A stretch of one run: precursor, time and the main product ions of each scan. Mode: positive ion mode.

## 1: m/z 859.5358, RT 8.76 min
(104.1082,3)
(183.0428,1)
(184.0757,2)
(209.0822,1)
(219.1152,1)
(292.2371,1)
(335.1842,1)
(441.3296,1)
(473.2433,1)
(490.3176,1)
(524.3724,1)
(545.3354,1)
(856.5809,1)
(859.5369,100)

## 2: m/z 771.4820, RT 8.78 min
(104.1072,1)
(184.0720,2)
(307.1465,1)
(351.1837,1)
(351.2489,8)
(352.2534,2)
(353.2626,1)
(426.1737,1)
(440.2201,1)
(473.3010,1)
(524.3595,1)
(546.2694,1)
(769.5391,1)
(771.4839,100)

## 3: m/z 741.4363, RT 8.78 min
(123.0419,1)
(184.0660,1)
(207.1199,1)
(209.0736,1)
(295.1509,1)
(315.1832,1)
(320.2250,1)
(367.2153,2)
(415.2314,1)
(430.1756,1)
(524.3641,1)
(683.4450,1)
(684.4301,1)
(741.4379,100)

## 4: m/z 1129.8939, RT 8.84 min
(149.1321,2)
(163.1478,3)
(177.1630,3)
(195.1370,3)
(209.1529,3)
(223.1687,3)
(249.1845,3)
(263.2000,3)
(323.2729,5)
(341.2827,14)
(342.2869,4)
(359.2934,100)
(360.2966,25)
(361.3001,3)

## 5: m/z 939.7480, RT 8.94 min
(339.2199,21)
(340.2232,4)
(357.2304,47)
(358.2340,9)
(375.2408,8)
(639.4854,100)
(640.4891,37)
(641.4913,8)

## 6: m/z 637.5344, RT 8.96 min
(321.2084,6)
(323.2551,45)
(324.2578,7)
(337.2702,100)
(338.2740,21)
(339.2196,33)
(339.2785,3)
(340.2237,4)
(357.2305,33)
(358.2350,5)
(375.2403,4)

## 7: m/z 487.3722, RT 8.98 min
(113.0015,3)
(165.0916,2)
(169.0252,2)
(187.0361,3)
(188.0677,3)
(209.0762,5)
(313.2708,2)
(321.2093,3)
(339.2175,9)
(357.2323,5)
(358.2291,3)
(484.3469,2)
(485.3268,4)
(487.3745,100)

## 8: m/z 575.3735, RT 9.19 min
(139.0372,1)
(165.0936,1)
(189.1604,2)
(261.1489,1)
(311.2177,1)
(397.2779,1)
(418.3421,1)
(434.2922,1)
(517.3164,1)
(517.3675,13)
(518.3763,3)
(519.3760,3)
(541.2676,1)
(575.3757,100)

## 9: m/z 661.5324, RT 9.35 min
(321.2395,100)
(322.2430,21)
(323.2458,4)
(363.2849,17)
(364.2899,5)

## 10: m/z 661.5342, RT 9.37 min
(321.2387,100)
(322.2429,20)
(323.2442,3)
(355.2134,3)
(361.1747,2)
(363.2858,13)
(364.2906,3)
(379.1832,4)
(381.1788,2)

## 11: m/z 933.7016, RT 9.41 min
(337.2042,9)
(355.2144,28)
(356.2181,5)
(373.2252,6)
(635.4545,100)
(636.4576,37)
(637.4611,8)

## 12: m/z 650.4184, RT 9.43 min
(215.0580,14)
(271.0817,12)
(295.1016,12)
(332.1427,11)
(334.1593,14)
(350.1550,30)
(351.1615,10)
(352.1734,13)
(353.1773,26)
(355.1783,11)
(370.1894,16)
(371.1863,100)
(372.1892,24)
(373.1885,36)

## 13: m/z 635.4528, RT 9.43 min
(184.0718,3)
(321.2385,24)
(322.2468,3)
(337.2050,28)
(338.2071,7)
(355.2148,100)
(356.2192,18)
(357.2221,2)
(373.2255,19)
(374.2260,4)
(378.2299,2)
(635.4531,17)

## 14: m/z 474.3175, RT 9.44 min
(132.0422,4)
(134.0594,10)
(135.0302,3)
(153.0408,3)
(160.0387,19)
(161.0431,3)
(165.0901,4)
(178.0495,62)
(179.0521,8)
(196.0598,100)
(197.0636,9)
(337.2021,3)
(355.2140,8)

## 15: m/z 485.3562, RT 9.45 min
(133.0994,2)
(173.1360,2)
(177.1660,2)
(186.0667,2)
(189.1644,2)
(320.2567,2)
(321.2756,39)
(322.2356,2)
(322.2790,8)
(337.2047,2)
(355.2204,8)
(356.2156,3)
(483.3348,3)
(485.3578,100)

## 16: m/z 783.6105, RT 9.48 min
(184.0738,15)
(321.2359,5)
(321.2760,5)
(355.2136,3)
(455.1281,2)
(483.2487,4)
(483.3473,8)
(484.3510,52)
(485.2790,4)
(485.3582,100)
(486.3593,29)
(487.2061,3)
(487.3674,8)
(488.2053,3)

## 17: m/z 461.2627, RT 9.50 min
(137.0964,3)
(164.0838,9)
(165.0905,100)
(166.0954,11)
(177.0911,3)
(191.1062,3)
(203.1075,5)
(205.1218,12)
(217.1227,3)
(220.1459,3)
(231.1378,3)
(426.3485,10)
(427.3546,4)
(444.3613,5)

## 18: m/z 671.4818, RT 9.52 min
(125.0204,7)
(321.2393,17)
(322.2454,3)
(355.2169,2)
(373.2344,100)
(374.2384,33)
(375.2401,3)
(668.4130,3)

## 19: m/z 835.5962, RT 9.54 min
(155.0735,2)
(321.2836,4)
(373.2337,16)
(374.2380,3)
(483.3397,2)
(483.3792,3)
(484.3531,19)
(485.3579,100)
(486.3656,28)
(487.3659,8)

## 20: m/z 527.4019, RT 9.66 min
(98.9754,29)
(107.0874,6)
(116.9849,10)
(189.1218,100)
(198.1274,39)
(210.1363,3)
(321.2790,7)
(335.2238,8)
(336.2249,5)
(358.2640,47)
(358.7650,14)
(359.2310,3)
(377.2330,45)
(378.2413,8)

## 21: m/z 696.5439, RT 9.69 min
(189.1219,17)
(198.1278,9)
(345.2036,2)
(358.2628,37)
(358.7639,19)
(359.2668,4)
(361.2704,100)
(362.2735,8)
(377.2358,10)
(378.2382,2)

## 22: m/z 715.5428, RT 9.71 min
(361.2708,63)
(362.2748,12)
(363.2807,3)
(377.2647,100)
(378.2687,24)
(379.2699,3)
(395.2089,2)

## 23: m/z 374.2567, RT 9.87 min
(95.0840,13)
(96.0899,4)
(105.0685,7)
(109.1015,7)
(131.0005,31)
(149.0154,20)
(161.1346,6)
(175.1453,4)
(263.2358,4)
(319.1926,50)
(320.1956,12)
(337.2050,100)
(338.2136,18)
(360.2177,5)

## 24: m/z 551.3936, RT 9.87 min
(131.0012,24)
(149.0110,28)
(167.0222,10)
(175.1447,8)
(197.1189,11)
(263.2377,17)
(264.2412,9)
(319.1959,46)
(337.2035,100)
(337.2728,12)
(338.2097,23)
(369.3317,8)
(374.2593,11)
(393.2385,7)

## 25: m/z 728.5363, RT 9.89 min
(149.0115,4)
(197.1180,7)
(243.1415,4)
(263.2312,5)
(319.1958,7)
(337.2040,28)
(337.2809,4)
(338.2084,5)
(374.2585,21)
(374.7562,7)
(375.2778,4)
(377.2654,100)
(378.2726,9)
(419.1336,5)

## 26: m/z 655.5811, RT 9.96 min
(209.0794,3)
(214.1620,2)
(299.1509,2)
(337.1958,4)
(339.2354,4)
(339.2875,100)
(340.2907,24)
(341.1790,13)
(341.2909,2)
(355.2285,3)
(380.3073,2)
(622.0252,5)

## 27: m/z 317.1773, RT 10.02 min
(95.0859,10)
(105.0000,6)
(109.1014,5)
(110.9784,7)
(123.0158,7)
(128.9879,12)
(179.0198,6)
(187.1092,7)
(221.0836,6)
(241.0877,7)
(245.0994,10)
(261.1070,7)
(297.1355,6)
(317.1791,100)

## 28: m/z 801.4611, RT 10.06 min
(149.0934,4)
(184.0284,4)
(184.0743,5)
(333.2054,6)
(399.2470,4)
(461.2097,5)
(461.2509,5)
(491.2662,29)
(492.2656,4)
(551.2826,6)
(552.2902,6)
(689.3820,4)
(785.4011,4)
(801.4725,100)

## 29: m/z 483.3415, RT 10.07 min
(187.0743,5)
(191.0764,4)
(311.1950,7)
(319.2581,31)
(320.2606,11)
(321.2784,12)
(322.2833,4)
(325.1727,4)
(329.2016,11)
(331.2019,4)
(443.2506,4)
(449.2565,3)
(481.3630,7)
(483.3432,100)

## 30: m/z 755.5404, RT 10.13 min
(184.0757,13)
(374.1472,2)
(375.2486,100)
(376.2072,2)
(376.2540,17)
(377.2577,3)
(395.1669,2)
(403.2811,43)
(404.2904,8)
(592.4376,12)
(593.4348,7)
(594.4464,3)
(610.4603,2)

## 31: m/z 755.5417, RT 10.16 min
(184.0749,4)
(375.2498,100)
(376.2551,24)
(403.2812,42)
(404.2828,10)
(592.4329,23)
(593.4382,13)
(594.4588,2)
(610.4537,4)
(611.4595,2)
(717.5197,3)

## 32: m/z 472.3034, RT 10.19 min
(95.0475,6)
(130.9992,6)
(135.1172,7)
(173.1302,8)
(178.0503,9)
(187.1440,8)
(196.0600,10)
(196.9202,6)
(203.1846,6)
(214.9280,6)
(251.0476,100)
(307.1068,88)
(363.1704,53)
(419.2342,6)

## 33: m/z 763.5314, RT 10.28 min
(123.0808,7)
(145.0983,6)
(181.0545,6)
(184.0732,32)
(335.2505,6)
(375.2480,5)
(393.2593,100)
(394.2648,27)
(399.2320,7)
(409.1831,11)
(409.2619,7)
(411.2776,6)
(507.3738,6)
(760.4767,6)

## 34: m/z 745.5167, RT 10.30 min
(125.0217,4)
(184.0746,4)
(293.2462,3)
(333.2414,3)
(375.2499,100)
(376.2533,18)
(377.2579,5)
(391.2446,3)
(393.2600,26)
(394.2614,8)
(395.1984,2)
(395.2640,3)
(403.2824,10)
(404.2885,5)

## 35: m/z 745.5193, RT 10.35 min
(333.2381,2)
(365.3010,3)
(375.2498,100)
(376.2523,23)
(377.2547,4)
(393.2605,91)
(394.2644,23)
(395.2704,4)
(401.2667,3)
(403.2823,13)
(404.2861,3)
(405.2959,8)

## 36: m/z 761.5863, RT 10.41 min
(184.0735,17)
(375.2509,5)
(379.2312,4)
(379.2812,100)
(380.2845,22)
(381.2860,4)
(393.2613,7)
(401.2684,7)
(402.2698,5)
(403.2831,9)
(404.2849,3)
(405.2954,60)
(406.2987,16)
(407.3046,4)

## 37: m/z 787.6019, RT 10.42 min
(184.0722,53)
(185.0782,11)
(311.1837,10)
(329.1933,6)
(379.2101,6)
(401.2695,13)
(402.2593,10)
(403.2781,23)
(405.2967,100)
(406.3034,33)
(407.3062,7)
(408.3365,5)
(433.2930,14)
(495.2294,5)

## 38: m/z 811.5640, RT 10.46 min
(184.0717,5)
(373.2332,2)
(401.2641,23)
(402.2653,5)
(433.2907,100)
(434.2959,25)
(435.2960,5)

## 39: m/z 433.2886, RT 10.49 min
(95.0853,5)
(107.0915,3)
(121.0979,3)
(123.0777,7)
(135.0830,4)
(135.1159,3)
(151.0752,100)
(152.0782,17)
(165.0921,5)
(191.1080,3)
(197.1332,3)
(373.2297,6)
(387.1593,3)
(433.2911,27)

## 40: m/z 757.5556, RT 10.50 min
(379.2810,24)
(380.2854,5)
(401.2662,100)
(402.2691,28)
(403.2727,3)

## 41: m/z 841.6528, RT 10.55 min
(321.2761,3)
(379.2834,3)
(483.3568,3)
(484.3506,14)
(485.3594,100)
(486.3614,19)
(487.3644,4)

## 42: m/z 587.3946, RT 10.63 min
(98.9755,10)
(113.0592,18)
(209.1193,100)
(218.1258,43)
(219.0161,8)
(333.2102,15)
(357.2090,36)
(361.2024,11)
(375.2191,50)
(376.2227,11)
(398.2622,13)
(398.7567,9)
(399.2165,15)
(417.2306,23)

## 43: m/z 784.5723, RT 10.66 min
(125.0214,2)
(401.2655,100)
(402.2690,60)
(403.2715,26)
(404.2753,4)
(405.2968,21)
(406.3000,5)

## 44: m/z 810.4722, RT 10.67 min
(184.0760,88)
(301.2544,29)
(330.1612,25)
(331.1704,26)
(349.1816,28)
(362.1554,20)
(372.1711,40)
(373.1821,100)
(374.1911,24)
(375.2223,24)
(401.2649,13)
(417.2282,16)
(433.2031,43)
(606.3982,20)

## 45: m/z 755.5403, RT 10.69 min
(125.0206,2)
(377.2655,35)
(378.2680,7)
(401.2658,100)
(402.2687,25)
(403.2751,4)

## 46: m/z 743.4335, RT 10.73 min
(184.0717,2)
(335.2630,2)
(363.2888,2)
(365.1424,4)
(401.2147,2)
(401.2643,29)
(402.2665,10)
(405.2961,9)
(465.2054,8)
(466.2085,3)
(466.2449,2)
(519.2899,18)
(520.2919,5)
(743.4322,100)

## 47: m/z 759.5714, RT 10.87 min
(184.0737,4)
(377.2656,37)
(378.2684,8)
(379.2802,10)
(401.2662,4)
(405.2969,100)
(406.3005,17)
(407.3020,2)

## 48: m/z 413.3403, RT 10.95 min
(149.0947,100)
(150.1013,13)
(151.0747,25)
(165.0909,7)
(174.1046,9)
(175.1097,19)
(177.0887,7)
(189.0913,6)
(189.1262,68)
(190.1286,6)
(191.1054,16)
(203.1422,8)
(205.1212,8)
(413.3412,6)

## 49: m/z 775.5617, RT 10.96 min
(145.1013,2)
(149.1321,2)
(359.2552,3)
(377.2625,6)
(379.2796,27)
(380.2862,8)
(401.2687,3)
(416.3127,7)
(419.2760,100)
(420.2758,22)
(421.2783,4)
(773.4763,2)

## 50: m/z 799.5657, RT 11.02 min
(359.2534,3)
(403.2805,35)
(404.2844,9)
(419.2761,100)
(420.2802,23)
(421.2843,4)

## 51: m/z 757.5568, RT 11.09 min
(184.0735,6)
(357.2754,3)
(377.2657,47)
(378.2697,11)
(379.2735,2)
(403.2810,100)
(404.2847,24)
(405.2906,4)

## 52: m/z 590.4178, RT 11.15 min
(201.0077,11)
(210.1273,90)
(219.1327,15)
(321.2798,39)
(335.2233,15)
(359.2256,100)
(360.2278,22)
(377.2364,58)
(378.2418,16)
(400.2749,25)
(400.7745,13)
(401.2380,41)
(402.2400,11)
(419.2489,21)

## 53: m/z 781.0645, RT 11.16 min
(210.1273,7)
(219.1333,2)
(400.2735,20)
(400.7754,10)
(401.2757,3)
(403.2812,100)
(404.2849,15)

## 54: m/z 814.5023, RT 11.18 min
(303.2686,8)
(332.1792,38)
(333.1829,11)
(351.1996,10)
(364.1688,11)
(374.1918,43)
(375.1972,100)
(376.1993,23)
(417.2083,32)
(418.2101,10)
(435.2182,33)
(436.2216,9)
(494.2331,8)
(610.4471,8)

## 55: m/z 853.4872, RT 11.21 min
(325.0930,9)
(335.1855,10)
(339.1075,14)
(349.2031,15)
(374.1955,10)
(375.2023,7)
(377.1972,11)
(403.2824,23)
(416.2106,7)
(435.2172,8)
(437.2183,100)
(438.2209,21)
(439.2150,22)
(475.2765,7)

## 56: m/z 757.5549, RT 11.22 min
(125.0206,3)
(184.0734,3)
(377.2655,81)
(378.2688,19)
(379.2727,2)
(403.2812,100)
(404.2851,27)
(405.2857,3)

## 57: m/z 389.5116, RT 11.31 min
(95.0831,6)
(97.0673,3)
(108.0448,12)
(110.0609,9)
(136.0393,100)
(154.0444,8)
(163.0045,3)
(178.9810,3)
(192.0607,4)
(234.1147,5)
(276.1556,6)
(348.2853,6)
(374.2687,24)
(377.1788,3)

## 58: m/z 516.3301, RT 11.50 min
(132.0418,9)
(134.0602,34)
(135.0621,6)
(160.0388,90)
(161.0405,9)
(178.0486,100)
(179.0525,7)
(196.0608,20)
(197.0798,13)
(220.0570,6)
(237.1084,5)
(238.0714,60)
(239.0725,6)
(374.2675,5)

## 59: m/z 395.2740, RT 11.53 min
(131.0003,36)
(142.9981,29)
(148.9624,29)
(157.0158,26)
(158.9943,34)
(170.9930,35)
(173.0106,33)
(174.9901,100)
(176.9863,33)
(185.0116,48)
(189.0060,76)
(191.0005,27)
(199.0012,30)
(199.0266,31)

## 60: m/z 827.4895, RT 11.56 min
(123.0389,8)
(125.0197,14)
(311.1456,6)
(331.1790,5)
(385.2707,15)
(403.2814,61)
(404.2823,21)
(445.2925,100)
(446.2244,5)
(446.2931,25)
(447.2922,6)
(519.2896,6)
(549.2657,12)
(827.4862,70)

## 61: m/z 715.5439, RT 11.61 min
(335.2549,100)
(336.2595,21)
(337.2608,2)
(403.2815,78)
(404.2842,20)
(405.2861,3)

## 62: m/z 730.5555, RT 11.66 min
(121.1021,19)
(177.1143,8)
(184.0735,48)
(232.0968,8)
(245.2287,9)
(253.2503,6)
(265.2514,7)
(299.2551,14)
(335.2610,15)
(400.2823,18)
(403.2834,9)
(418.2447,7)
(418.2935,100)
(419.3014,20)

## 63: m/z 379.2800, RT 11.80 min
(131.0014,13)
(142.9981,13)
(145.0191,16)
(170.9980,18)
(174.9888,52)
(176.9900,13)
(181.0522,17)
(185.0117,26)
(189.0050,50)
(195.0698,18)
(199.0038,13)
(199.0261,35)
(203.0222,21)
(379.2835,100)

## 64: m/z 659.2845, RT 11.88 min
(185.0136,1)
(203.0206,2)
(252.0814,2)
(269.0849,2)
(334.1543,1)
(335.1645,1)
(336.1736,3)
(337.1697,2)
(339.1797,3)
(354.2050,2)
(355.1917,5)
(357.1963,3)
(657.4470,5)
(659.2855,100)

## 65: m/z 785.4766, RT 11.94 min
(124.9992,3)
(184.0728,100)
(185.0778,6)
(314.2757,2)
(317.2064,2)
(365.3008,2)
(491.2635,20)
(492.2695,5)
(535.2863,7)
(536.2930,3)
(782.5703,4)
(783.4631,2)
(783.5867,3)
(785.4793,77)

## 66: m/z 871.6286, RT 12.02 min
(447.3076,100)
(448.3105,27)
(449.3146,5)
(485.3605,42)
(486.3609,18)
(487.3631,5)

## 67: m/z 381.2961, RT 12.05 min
(130.9993,28)
(142.9986,21)
(145.0161,33)
(153.0212,22)
(157.0118,23)
(170.9963,25)
(174.9894,68)
(185.0109,61)
(187.0039,24)
(189.0054,100)
(191.0027,26)
(199.0011,24)
(199.0255,36)
(203.0207,50)

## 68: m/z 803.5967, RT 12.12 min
(169.0885,2)
(184.0719,11)
(244.1286,13)
(341.2002,2)
(405.2967,100)
(406.3007,23)
(407.2907,2)
(419.2781,19)
(420.2904,5)
(421.2349,4)
(421.2939,69)
(422.2959,17)
(423.2993,5)
(703.4005,3)

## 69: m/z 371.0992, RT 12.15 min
(149.0469,9)
(167.0550,14)
(266.9994,50)
(268.0023,9)
(268.9787,31)
(269.9866,8)
(281.0499,13)
(283.0313,19)
(285.0097,100)
(286.0114,22)
(287.0053,17)
(299.0630,42)
(300.0592,8)
(355.0685,9)

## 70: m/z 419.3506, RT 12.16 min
(109.0644,3)
(136.0486,3)
(137.0596,100)
(138.0637,14)
(149.0613,3)
(149.0947,6)
(153.0231,3)
(163.0766,21)
(164.0799,4)
(177.0911,82)
(178.0946,8)
(191.1072,41)
(192.1111,5)
(199.0275,3)

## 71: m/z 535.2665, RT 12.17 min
(223.0636,9)
(224.0647,3)
(225.0411,13)
(266.9975,5)
(281.0497,3)
(285.0116,18)
(286.0114,3)
(299.0606,11)
(300.0590,3)
(355.0686,16)
(356.0704,4)
(463.2870,4)
(507.2738,3)
(535.2696,100)

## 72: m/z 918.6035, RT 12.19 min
(236.0972,8)
(319.2418,12)
(320.2490,4)
(337.2531,31)
(338.2538,8)
(357.2778,6)
(490.2943,100)
(491.2998,44)
(492.2993,6)
(508.3130,16)
(509.3084,7)
(526.3167,8)
(846.5613,7)
(864.5753,5)

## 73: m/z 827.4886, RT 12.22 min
(184.0775,8)
(197.0750,6)
(204.0870,7)
(305.9828,8)
(325.1683,6)
(441.2008,5)
(519.2922,25)
(547.2227,6)
(549.2668,9)
(715.4020,8)
(747.0136,7)
(809.4815,16)
(810.4725,10)
(827.4865,100)

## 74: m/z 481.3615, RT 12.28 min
(131.9812,4)
(179.0630,4)
(225.0936,5)
(262.1442,4)
(479.3423,5)
(481.3634,100)

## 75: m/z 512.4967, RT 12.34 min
(109.1012,4)
(181.0823,5)
(196.9167,4)
(209.0731,5)
(256.2646,100)
(257.2382,4)
(257.2682,11)
(265.1826,5)
(274.2705,10)
(283.2614,82)
(284.2709,19)
(361.2648,4)
(415.3159,4)
(512.4989,31)

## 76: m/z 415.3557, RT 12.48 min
(95.0863,7)
(109.0659,6)
(123.0791,4)
(137.0574,3)
(145.1016,3)
(151.0752,100)
(152.0788,11)
(161.1350,4)
(176.0804,4)
(177.0898,13)
(191.1051,37)
(205.1213,6)
(255.2100,9)
(273.2227,10)

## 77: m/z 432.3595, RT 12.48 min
(109.0974,4)
(121.1009,4)
(137.0603,5)
(150.0678,18)
(151.0754,100)
(152.0799,12)
(165.0885,4)
(177.0925,7)
(189.0915,6)
(191.1058,21)
(218.1348,5)
(319.2559,5)
(414.3478,36)
(415.3587,9)

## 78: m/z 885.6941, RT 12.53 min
(454.3405,100)
(455.3447,35)
(456.3432,6)
(602.3960,3)
(885.6890,11)

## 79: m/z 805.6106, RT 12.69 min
(184.0733,34)
(313.2487,4)
(339.2936,4)
(405.2256,4)
(405.2961,100)
(406.3052,15)
(407.2970,9)
(423.2470,5)
(423.3069,75)
(424.3114,21)
(425.3174,4)
(497.3073,4)
(646.4759,4)
(803.4865,4)

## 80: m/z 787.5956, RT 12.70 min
(182.9740,4)
(184.0721,100)
(185.0737,14)
(186.0734,5)
(405.2967,94)
(406.3042,27)
(407.2828,5)
(407.3178,4)
(423.3035,15)
(524.5031,7)
(525.5066,6)
(785.4753,5)
(785.5598,6)
(787.5925,4)

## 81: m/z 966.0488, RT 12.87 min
(225.0413,26)
(261.2200,34)
(332.1538,21)
(335.1500,41)
(335.2573,100)
(336.2606,33)
(337.1523,20)
(497.3083,42)
(498.3122,26)
(659.3576,27)
(831.4540,35)
(832.4722,20)
(962.5784,47)
(963.5907,24)

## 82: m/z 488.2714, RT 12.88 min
(98.9725,6)
(121.1005,6)
(158.9976,10)
(173.0147,6)
(181.0805,7)
(201.1751,6)
(229.2293,6)
(237.0273,8)
(261.0290,6)
(293.0484,6)
(317.1784,100)
(318.1779,12)
(335.1887,20)
(335.2608,7)

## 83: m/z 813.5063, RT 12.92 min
(137.0550,3)
(184.0749,43)
(185.0447,5)
(185.0747,4)
(186.0759,4)
(225.0750,4)
(357.2876,5)
(432.2612,4)
(519.2935,10)
(535.2828,12)
(550.5265,4)
(551.5103,3)
(810.5307,6)
(813.5107,100)

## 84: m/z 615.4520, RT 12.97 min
(133.0988,2)
(145.0994,3)
(161.1319,2)
(187.1492,2)
(261.2197,4)
(317.2076,4)
(329.2459,4)
(335.2198,34)
(336.2233,6)
(337.2356,3)
(595.4706,3)
(596.4688,2)
(613.4798,11)
(615.4586,100)

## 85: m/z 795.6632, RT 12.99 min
(184.0683,7)
(335.2543,4)
(357.2777,7)
(381.2906,4)
(409.3286,100)
(410.3305,20)
(411.3300,4)
(495.2699,3)
(538.5195,13)
(778.4351,13)
(779.4401,4)
(792.5692,4)
(793.5330,4)
(793.5847,5)

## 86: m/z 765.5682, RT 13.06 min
(161.1321,5)
(184.0733,6)
(201.1662,5)
(261.1848,6)
(309.2574,12)
(337.2490,9)
(339.2689,5)
(355.2621,34)
(356.2677,8)
(357.2771,100)
(358.2838,19)
(373.2738,9)
(729.5410,8)
(730.5454,7)

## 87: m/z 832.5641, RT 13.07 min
(184.0737,16)
(239.2358,7)
(262.2552,41)
(280.2609,10)
(313.2737,100)
(314.2740,43)
(360.2285,13)
(404.3230,9)
(422.3273,27)
(423.3320,16)
(434.2675,6)
(654.4883,11)
(672.4972,41)
(673.5043,13)

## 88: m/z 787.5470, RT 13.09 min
(95.0823,2)
(107.0874,6)
(115.0762,2)
(125.0000,5)
(184.0727,71)
(185.0788,5)
(219.1790,2)
(309.2490,2)
(363.2985,2)
(395.2504,12)
(396.2527,4)
(415.2887,2)
(785.5816,4)
(787.5489,100)

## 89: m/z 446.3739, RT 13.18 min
(149.0976,3)
(163.1103,3)
(164.0826,25)
(165.0912,100)
(166.0952,10)
(177.0884,4)
(189.0896,4)
(191.1065,6)
(203.1061,7)
(205.1208,15)
(206.1237,5)
(219.1371,4)
(428.3664,34)
(429.3675,12)

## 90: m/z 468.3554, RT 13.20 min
(159.1143,3)
(160.0744,4)
(164.0361,3)
(166.1001,3)
(179.1098,2)
(186.0642,27)
(187.0670,4)
(217.1196,3)
(235.1301,2)
(243.1725,2)
(259.0910,2)
(305.2836,16)
(365.2097,2)
(468.3550,100)

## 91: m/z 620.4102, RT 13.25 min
(289.9424,6)
(331.9537,12)
(351.9602,7)
(353.9535,4)
(393.9708,23)
(413.9766,15)
(415.9729,15)
(455.9878,17)
(457.9843,7)
(475.9944,24)
(477.9899,36)
(540.0063,100)
(541.0088,11)
(558.0161,35)

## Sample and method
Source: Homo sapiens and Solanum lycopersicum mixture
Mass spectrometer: maXis
Material: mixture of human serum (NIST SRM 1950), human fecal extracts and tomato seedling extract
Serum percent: 20
Extract: 70/30 methanol/water, SPE Oasis HLB
Study: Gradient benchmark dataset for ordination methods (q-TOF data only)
